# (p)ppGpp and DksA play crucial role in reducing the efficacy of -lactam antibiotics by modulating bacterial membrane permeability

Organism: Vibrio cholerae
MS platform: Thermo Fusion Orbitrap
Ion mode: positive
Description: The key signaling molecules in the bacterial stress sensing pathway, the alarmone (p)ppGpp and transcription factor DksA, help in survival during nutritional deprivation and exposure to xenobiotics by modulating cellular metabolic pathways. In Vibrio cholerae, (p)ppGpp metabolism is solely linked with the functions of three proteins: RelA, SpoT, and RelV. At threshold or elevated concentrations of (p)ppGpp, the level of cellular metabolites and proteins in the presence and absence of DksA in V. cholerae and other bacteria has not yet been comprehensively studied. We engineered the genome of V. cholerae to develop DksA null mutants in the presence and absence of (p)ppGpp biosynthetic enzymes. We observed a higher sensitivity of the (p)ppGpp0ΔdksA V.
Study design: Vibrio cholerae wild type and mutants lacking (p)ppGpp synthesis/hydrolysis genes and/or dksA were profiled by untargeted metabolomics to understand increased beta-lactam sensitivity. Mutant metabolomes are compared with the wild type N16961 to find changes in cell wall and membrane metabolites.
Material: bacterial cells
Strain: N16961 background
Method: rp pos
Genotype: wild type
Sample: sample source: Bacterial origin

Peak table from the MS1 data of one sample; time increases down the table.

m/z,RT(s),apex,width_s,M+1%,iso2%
518.2822,419,3.6e4,5,-,-
157.0260,419,1.3e4,14,-,-
135.0441,421,2.9e4,18,-,-
183.1012,421,1.2e4,9,-,-
137.0597,421,8.0e3,48,-,-
305.2517,421,6.4e3,46,-,-
131.9505,421,6.3e3,21,-,-
103.0060,421,5.5e3,11,-,-
317.1208,423,2.3e4,7,-,-
207.0992,423,1.0e4,16,-,-
187.0965,423,8.9e3,420,-,-
116.0165,423,7.7e3,128,-,-
172.1413,423,7.5e3,113,-,-
521.1363,423,6.5e3,34,-,-
100.0394,423,6.3e3,39,-,-
128.1151,423,5.4e3,14,-,-
245.1860,424,3.0e4,7,-,-
129.0546,424,9.3e3,30,-,-
153.0546,424,7.3e3,11,-,-
301.1324,424,5.2e3,18,-,-
173.1536,424,5.0e3,11,-,-
145.0860,426,8.7e3,170,-,-
241.9540,426,5.9e3,19,-,-
102.0092,426,5.3e3,11,-,-
340.2596,428,4.7e4,7,-,-
209.1148,428,1.7e4,11,-,-
520.1392,428,1.0e4,395,-,-
133.9591,428,8.0e3,188,-,-
137.0596,428,7.2e3,32,-,-
134.0634,428,6.3e3,12,-,-
158.1257,428,6.1e3,14,-,-
242.2195,428,6.0e3,30,-,-
362.2414,430,3.0e4,7,-,-
171.1015,430,1.9e4,25,-,-
171.0629,432,6.6e3,69,-,-
217.1434,432,5.6e3,25,-,-
125.1325,432,5.1e3,23,-,-
236.6783,433,4.6e4,7,-,-
238.0789,433,7.2e3,44,-,-
216.1288,433,6.3e3,12,-,-
